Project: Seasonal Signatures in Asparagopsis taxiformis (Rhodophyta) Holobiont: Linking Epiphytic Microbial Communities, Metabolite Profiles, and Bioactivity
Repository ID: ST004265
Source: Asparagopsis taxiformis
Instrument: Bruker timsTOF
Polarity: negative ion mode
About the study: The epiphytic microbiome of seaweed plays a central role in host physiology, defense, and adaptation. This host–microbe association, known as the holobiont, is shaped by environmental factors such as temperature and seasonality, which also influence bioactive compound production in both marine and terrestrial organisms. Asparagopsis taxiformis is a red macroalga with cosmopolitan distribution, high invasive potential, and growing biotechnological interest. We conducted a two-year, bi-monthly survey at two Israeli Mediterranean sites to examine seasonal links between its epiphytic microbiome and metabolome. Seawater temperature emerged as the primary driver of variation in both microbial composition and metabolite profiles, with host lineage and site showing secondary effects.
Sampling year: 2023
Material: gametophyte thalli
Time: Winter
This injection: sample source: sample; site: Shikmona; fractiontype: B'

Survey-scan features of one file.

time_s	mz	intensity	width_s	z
436	650.5503	1.9e3	10	-
436	319.2311	1.8e3	13	-
436	710.5697	1.7e3	11	-
436	740.4635	1.4e3	5	-
436	640.5301	1.4e3	5	-
436	136.8776	1.3e3	9	-
438	287.2232	2.1e3	63	-
438	138.8753	1.6e3	19	-
439	714.9294	1.8e3	17	-
440	383.2446	2.3e3	10	-
441	200.8381	2.6e3	7	-
441	299.2596	1.7e3	9	-
441	416.8429	1.5e3	20	-
442	283.2288	2.8e3	6	-
444	752.9213	2.5e3	24	-
444	610.6353	1.5e3	22	-
445	480.7350	1.7e3	6	-
445	608.6374	1.6e3	27	-
445	469.2811	1.2e3	9	-
445	138.9103	1.2e3	16	-
446	128.9331	2.4e3	28	-
446	872.8510	2.2e3	9	-
446	384.7946	2.1e3	5	-
446	170.8452	1.3e3	20	-
447	450.8181	3.0e3	5	-
447	452.8153	2.2e3	5	-
448	457.7411	2.1e3	15	-
448	423.0996	2.0e3	5	-
449	544.9239	3.1e3	5	-
449	546.9214	2.9e3	5	-
449	166.9576	1.3e3	14	-
450	162.8409	2.1e3	4	-
450	158.8452	2.1e3	9	-
450	764.9224	1.9e3	6	-
451	136.8918	1.2e3	4	-
452	844.8587	2.3e3	9	-
452	890.8617	2.2e3	18	-
452	345.2077	2.1e3	9	-
452	380.7144	1.4e3	10	-
452	760.9103	1.2e3	5	-
452	798.8705	1.1e3	4	-
453	738.9269	1.9e3	8	-
453	796.8732	1.4e3	7	-
454	284.2238	2.7e3	5	-
454	450.7422	2.0e3	4	-
459	381.2318	2.0e3	5	-
459	138.9105	1.5e3	27	-
460	174.8411	1.3e3	30	-
461	274.1851	2.8e3	10	-
461	226.1815	2.0e3	10	-
463	286.8911	1.8e3	64	-
463	138.8755	1.3e3	14	-
464	646.5527	1.6e3	8	-
466	321.2103	3.1e3	4	-
466	532.7894	2.7e3	7	-
466	648.5505	1.8e3	28	-
466	244.7879	1.4e3	10	-
467	828.8797	2.3e3	11	-
467	826.8810	2.2e3	14	-
467	103.0039	1.6e3	8	-
468	874.8672	2.3e3	15	-
468	172.8835	1.3e3	30	-
468	884.8508	1.3e3	9	-
469	696.5368	1.2e3	28	-
470	263.1655	3.3e3	7	-
470	784.9292	1.7e3	10	-
471	210.8876	1.7e3	68	-
471	180.9263	1.5e3	29	-
471	694.5388	1.3e3	44	-
472	609.0155	2.7e3	6	-
472	840.8604	1.4e3	10	-
474	247.1710	2.0e3	5	-
474	842.8583	1.3e3	12	-
474	286.7402	1.3e3	16	-
475	530.6508	1.7e3	30	-
475	419.2807	1.6e3	6	-
476	878.8340	1.4e3	12	-
477	412.7494	2.1e3	26	-
477	532.6490	1.9e3	19	-
477	496.6729	1.5e3	6	-
477	544.6202	1.5e3	9	-
477	696.5368	1.2e3	28	-
478	598.5602	2.9e3	6	-
478	494.6745	2.1e3	20	-
478	492.6763	1.8e3	16	-
478	414.7472	1.8e3	51	-
478	554.6100	1.8e3	9	-
480	170.8455	1.3e3	8	-
481	560.6025	3.3e3	6	-
481	764.4280	2.9e3	5	-
481	572.6027	2.2e3	6	-
481	578.5960	2.0e3	6	-
482	558.6047	3.4e3	6	-
482	766.4261	3.1e3	9	-
482	768.4244	2.8e3	6	-
482	674.4903	2.1e3	5	-
482	536.7754	1.9e3	5	-
484	103.0038	2.6e3	17	-
485	277.2182	3.1e3	10	-
485	894.8496	1.4e3	13	-
485	858.8730	1.2e3	12	-
486	370.3331	3.3e3	4	-
486	580.7247	2.5e3	4	-
486	244.7881	1.8e3	26	-
488	367.1645	1.4e3	12	-
489	443.1420	2.2e3	46	-
490	246.8986	2.3e3	100	-
490	286.7403	1.9e3	27	-
491	138.8752	1.6e3	26	-
492	622.5008	3.3e3	7	-
492	487.1909	1.2e3	5	-
493	134.9733	2.2e3	82	-
493	489.1868	1.5e3	10	-
494	297.2443	1.7e3	8	-
494	876.8832	1.5e3	5	-
494	535.2118	1.5e3	45	-
496	732.8954	3.1e3	11	-
496	748.9706	2.6e3	15	-
496	768.8715	1.9e3	10	-
496	860.8094	1.5e3	9	-
497	944.8060	1.5e3	13	-
498	469.2375	2.3e3	132	-
498	221.1551	1.3e3	6	-
498	174.8413	1.2e3	13	-
499	170.8454	1.3e3	32	-
501	860.8404	2.4e3	12	-
501	186.8611	1.3e3	18	-
502	826.8657	2.3e3	14	-
502	433.3326	2.1e3	6	-
502	796.9488	1.7e3	11	-
503	824.8652	2.5e3	12	-
503	581.1187	1.8e3	5	-
505	545.1992	2.6e3	6	-
506	862.8403	2.5e3	16	-
506	780.9159	1.9e3	18	-
506	127.0017	1.3e3	18	-
507	166.8977	1.8e3	29	-
507	327.1800	1.4e3	22	-
508	952.7778	2.4e3	14	-
508	935.8473	1.6e3	10	-
508	320.8959	1.3e3	10	-
510	525.3434	3.3e3	30	1
510	824.9425	3.0e3	6	-
510	846.8447	2.4e3	15	-
510	894.8311	2.3e3	15	-
510	954.7750	2.3e3	15	-
510	810.9262	2.2e3	14	-
510	844.8465	1.8e3	12	-
512	918.8579	3.4e3	12	-
512	345.2833	1.5e3	29	-
513	343.2678	2.1e3	194	-
515	239.2020	3.1e3	9	-
515	734.9440	1.4e3	6	-
515	403.2884	1.4e3	12	-
516	736.9429	1.4e3	11	-
518	502.8627	2.2e3	5	-
519	430.2499	1.6e3	59	-
522	734.9089	3.2e3	10	-
522	680.7595	2.7e3	10	-
522	682.7581	2.0e3	9	-
522	862.8226	1.6e3	6	-
522	513.8035	1.3e3	6	-
524	345.1071	3.0e3	8	-
524	347.1054	2.1e3	8	-
525	254.2492	2.5e3	24	-
525	365.2187	2.0e3	40	-
525	221.1545	1.3e3	17	-
525	138.8755	1.2e3	26	-
527	341.2702	3.3e3	6	-
527	368.3173	2.4e3	9	-
527	522.3808	2.1e3	9	-
527	914.8117	1.3e3	9	-
529	332.7282	3.3e3	61	-
529	866.8387	2.9e3	9	-
529	489.2678	2.3e3	109	-
529	902.8166	1.7e3	10	-
529	270.2520	1.5e3	9	-
529	534.3798	1.3e3	7	-
530	860.8226	2.1e3	24	-
530	414.3228	2.0e3	6	-
530	369.2807	1.7e3	54	-
530	404.2933	1.7e3	6	-
532	488.2571	2.1e3	23	-
532	912.8153	2.1e3	22	-
532	824.8486	2.1e3	20	-
532	822.8493	1.8e3	17	-
533	465.2246	3.1e3	65	-
533	910.8420	2.2e3	10	-
533	858.8270	2.0e3	22	-
533	271.2281	1.6e3	36	-
533	423.0271	1.2e3	14	-
535	874.8669	2.7e3	13	-
535	425.1853	1.7e3	38	-
535	282.2809	1.2e3	10	-
536	856.8568	3.1e3	13	-
536	804.9103	2.9e3	15	-
536	774.9490	1.9e3	10	-
536	411.2583	1.8e3	102	-
536	894.8476	1.5e3	9	-
537	561.4377	3.1e3	6	-
